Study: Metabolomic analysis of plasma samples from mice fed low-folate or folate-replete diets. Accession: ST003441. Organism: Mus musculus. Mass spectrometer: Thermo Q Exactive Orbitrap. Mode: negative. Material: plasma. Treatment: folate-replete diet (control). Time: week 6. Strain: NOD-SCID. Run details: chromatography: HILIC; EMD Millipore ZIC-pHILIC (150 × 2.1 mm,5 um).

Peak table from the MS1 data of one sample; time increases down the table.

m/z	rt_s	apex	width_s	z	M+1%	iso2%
390.982	435	1.0e5	15	-	-	-
94.983	435	7.2e4	15	-	-	-
152.024	435	7.1e4	13	-	-	-
117.069	435	6.6e4	12	-	-	-
869.269	435	6.0e4	12	-	-	-
113.036	435	4.4e4	84	-	-	-
294.994	436	1.6e5	19	-	-	-
868.840	436	8.0e4	49	-	-	-
372.972	437	1.7e5	18	1	18	-
239.959	437	7.5e4	15	-	-	-
280.903	437	7.3e4	40	-	-	-
366.981	437	6.7e4	11	-	-	-
152.987	437	6.7e4	13	-	-	-
179.021	437	6.4e4	12	-	-	-
190.073	437	5.8e4	14	-	-	-
320.896	437	4.9e4	34	-	-	-
116.960	437	3.6e4	162	-	-	-
868.696	439	1.0e5	20	-	-	-
633.179	439	9.2e4	122	1	27	-
188.940	439	6.2e4	60	-	-	-
371.976	439	4.5e4	15	-	-	-
165.077	440	1.1e5	13	-	-	-
162.961	440	8.9e4	47	-	-	-
396.866	440	5.2e4	43	-	-	-
228.932	440	5.1e4	21	-	-	-
293.998	440	3.6e4	20	-	-	-
216.088	440	3.6e4	30	-	-	-
304.068	441	6.7e4	15	-	-	-
344.147	441	4.0e4	18	-	-	-
253.118	442	5.3e4	6	-	-	-
282.085	443	2.9e5	14	1	12	-
181.037	443	1.4e5	13	-	-	-
358.881	443	6.3e4	51	-	-	-
319.068	443	5.7e4	18	-	-	-
218.068	444	3.7e4	13	-	-	-
326.962	446	2.0e5	12	1	12	-
187.098	446	1.8e5	22	-	-	-
155.047	446	1.4e5	13	-	-	-
174.978	446	5.0e4	12	-	-	-
364.085	446	4.9e4	11	-	-	-
404.939	447	1.8e5	12	1	18	-
300.040	447	1.6e5	64	-	-	-
345.024	447	1.1e5	12	-	-	-
280.029	447	6.1e4	18	-	-	-
114.052	447	4.5e4	6	-	-	-
175.073	447	4.2e4	13	-	-	-
194.940	448	8.5e4	60	-	-	-
257.116	448	8.3e4	12	-	-	-
310.130	448	8.1e4	63	-	-	-
298.094	448	5.8e4	13	-	-	-
197.013	448	5.7e4	12	-	-	-
411.091	448	5.5e4	32	-	-	-
154.049	448	4.9e4	12	-	-	-
419.012	448	3.8e4	52	-	-	-
155.072	448	3.8e4	170	-	-	-
207.831	449	2.2e5	109	-	-	-
251.102	449	2.2e5	12	1	11	-
140.072	449	1.2e5	137	-	-	-
325.145	449	8.3e4	13	-	-	-
254.016	449	7.9e4	38	-	-	-
173.046	449	7.4e4	144	-	-	-
119.067	449	5.3e4	12	-	-	-
888.571	449	3.8e4	69	-	-	-
132.067	449	3.7e4	13	-	-	-
232.026	449	3.5e4	7	-	-	-
288.022	450	2.3e5	11	-	-	-
134.973	450	6.3e4	38	-	-	-
260.013	450	5.5e4	12	-	-	-
294.036	450	4.1e4	8	-	-	-
215.104	452	5.2e4	17	-	-	-
156.067	452	4.9e4	60	-	-	-
217.072	452	3.7e4	87	-	-	-
114.060	452	3.7e4	15	-	-	-
187.062	453	6.2e4	144	-	-	-
188.113	453	4.3e4	12	-	-	-
107.934	454	2.1e5	227	-	-	-
402.135	454	1.7e5	19	1	18	-
361.075	454	3.7e4	9	-	-	-
317.113	455	6.1e4	7	-	-	-
243.088	455	5.5e4	139	-	-	-
242.104	455	4.2e4	72	-	-	-
311.115	455	3.5e4	65	-	-	-
215.141	456	5.2e4	13	-	-	-
406.904	456	4.7e4	18	-	-	-
249.008	457	4.5e5	17	1	9	-
966.467	457	1.9e5	28	-	-	-
159.030	457	6.1e4	14	-	-	-
413.137	457	6.0e4	19	-	-	-
391.093	457	4.2e4	21	-	-	-
244.120	457	3.9e4	54	-	-	-
151.062	459	2.5e5	13	-	-	-
180.060	459	1.5e5	11	1	18	-
421.080	459	6.2e4	17	-	-	-
429.200	459	5.9e4	22	-	-	-
255.036	459	3.8e4	8	-	-	-
180.002	459	3.6e4	8	-	-	-
461.978	459	3.6e4	19	-	-	-
870.020	460	1.2e5	12	-	-	-
869.819	460	1.2e5	20	-	-	-
869.920	460	1.1e5	14	-	-	-
180.059	460	9.8e4	11	-	-	-
354.084	460	9.8e4	15	-	-	-
333.013	460	9.2e4	12	-	-	-
201.077	460	6.9e4	118	-	-	-
94.982	460	4.6e4	7	-	-	-
336.022	460	4.5e4	14	-	-	-
261.135	460	3.8e4	20	-	-	-
885.557	461	4.4e5	69	-	-	-
105.019	461	4.0e5	5	-	-	-
269.000	461	7.8e4	13	-	-	-
111.020	461	7.4e4	14	-	-	-
369.111	461	7.0e4	20	-	-	-
604.239	461	6.5e4	13	-	-	-
372.095	461	6.1e4	18	-	-	-
401.158	461	5.5e4	20	-	-	-
258.015	461	4.6e4	20	-	-	-
861.556	461	4.0e4	46	-	-	-
217.120	462	1.9e5	11	-	-	-
409.125	462	1.5e5	11	-	-	-
119.050	462	1.4e5	13	-	-	-
415.133	462	1.3e5	13	-	-	-
795.242	462	1.0e5	13	1	62	-
869.619	462	7.1e4	25	2	108	-
392.147	462	6.3e4	11	-	-	-
234.922	462	6.2e4	27	-	-	-
966.133	462	5.5e4	14	-	-	-
431.107	462	5.0e4	14	-	-	-
870.220	462	4.4e4	17	-	-	-
210.078	462	4.3e4	19	-	-	-
209.828	462	4.0e4	108	-	-	-
361.142	462	4.0e4	7	-	-	-
281.151	462	3.8e4	91	-	-	-
192.099	462	3.7e4	12	-	-	-
384.001	462	3.6e4	13	-	-	-
168.078	463	4.2e5	15	1	7	-
269.115	463	3.2e5	18	1	12	-
142.999	463	2.7e5	25	-	-	-
163.041	463	2.6e5	13	1	12	-
399.098	463	2.5e5	12	1	22	-
405.105	463	2.2e5	14	1	19	-
401.183	463	2.2e5	15	-	-	-
432.010	463	1.5e5	15	1	27	-
966.690	463	1.5e5	31	-	-	-
292.892	463	1.3e5	52	-	-	-
594.212	463	1.2e5	12	1	24	71
414.000	463	1.1e5	13	-	-	-
586.181	463	1.1e5	11	1	29	-
342.044	463	8.1e4	13	-	-	-
363.057	463	6.2e4	9	-	-	-
172.071	463	6.0e4	17	-	-	-
207.997	463	5.0e4	14	-	-	-
225.056	463	4.0e4	45	-	-	-
265.074	463	3.9e4	7	-	-	-
371.135	463	3.8e4	14	-	-	-
270.998	463	3.8e4	13	-	-	-
937.634	463	3.7e4	6	-	-	-
380.029	463	3.7e4	7	-	-	-
805.269	463	3.7e4	9	-	-	-
168.990	463	3.6e4	70	-	-	-
189.091	465	3.2e5	14	-	-	-
200.024	465	2.4e5	12	-	-	-
286.971	465	2.0e5	13	-	-	-
403.178	465	1.5e5	13	-	-	-
966.244	465	1.3e5	9	-	-	-
966.912	465	1.3e5	9	-	-	-
119.035	465	1.3e5	18	-	-	-
869.720	465	1.2e5	21	-	-	-
310.903	465	8.3e4	53	-	-	-
362.019	465	7.4e4	11	-	-	-
215.093	465	7.4e4	75	-	-	-
302.136	465	6.2e4	17	-	-	-
442.037	465	6.2e4	11	-	-	-
342.168	465	6.0e4	20	-	-	-
180.056	465	5.5e4	7	-	-	-
427.087	465	5.0e4	14	-	-	-
285.975	465	4.6e4	13	-	-	-
328.156	465	3.8e4	47	-	-	-
212.076	466	2.8e5	18	-	-	-
208.994	466	1.8e5	13	-	-	-
966.356	466	1.7e5	22	-	-	-
218.023	466	1.1e5	20	-	-	-
271.094	466	7.7e4	20	-	-	-
967.023	466	7.0e4	24	-	-	-
245.115	466	6.8e4	17	-	-	-
330.998	466	6.3e4	14	-	-	-
308.014	466	6.1e4	24	-	-	-
302.056	466	4.6e4	15	-	-	-
228.050	466	4.1e4	15	-	-	-
869.416	466	4.1e4	12	-	-	-
155.002	467	9.8e4	13	-	-	-
180.077	467	8.1e4	12	-	-	-
304.982	467	7.0e4	13	-	-	-
238.987	467	4.9e4	13	-	-	-
364.949	467	4.3e4	11	-	-	-
190.036	467	4.3e4	61	-	-	-
386.183	467	4.2e4	68	-	-	-
180.079	467	3.6e4	12	-	-	-
242.042	468	2.1e5	21	-	-	-
360.124	468	1.8e5	32	-	-	-
966.800	468	1.5e5	27	-	-	-
